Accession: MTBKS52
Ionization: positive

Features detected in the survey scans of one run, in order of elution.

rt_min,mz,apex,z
18.98,117.940,4.4e1,-
18.99,100.934,1.9e1,-
19.03,174.039,1.0e1,-
19.04,128.954,2.9e1,-
19.04,160.992,2.0e1,-
19.05,130.971,2.4e1,-
19.05,186.962,1.9e1,-
19.05,145.971,1.0e1,-
19.08,135.949,4.5e1,-
19.08,128.958,2.1e1,-
19.08,107.959,1.3e1,-
19.09,101.969,1.0e1,-
19.11,201.017,1.7e1,-
19.13,145.931,2.5e1,-
19.16,117.944,3.2e1,-
19.16,408.788,1.3e1,-
19.17,114.975,2.1e1,-
19.17,107.956,2.0e1,-
19.19,182.964,1.1e1,-
19.20,146.939,1.3e1,-
19.21,155.011,2.3e1,-
19.22,142.964,2.0e1,-
19.22,185.988,1.4e1,-
19.23,145.936,2.7e1,-
19.24,258.904,1.4e1,-
19.28,100.937,1.3e1,-
19.30,201.010,1.7e1,-
19.30,453.787,1.0e1,-
19.31,160.994,2.2e1,-
19.35,143.965,4.8e1,-
19.35,144.964,1.3e1,-
19.37,145.930,2.5e1,-
19.37,140.996,1.2e1,-
19.38,146.943,1.5e1,-
19.40,145.959,2.3e1,-
19.41,100.938,1.3e1,-
19.42,102.095,1.9e1,-
19.42,159.973,1.3e1,-
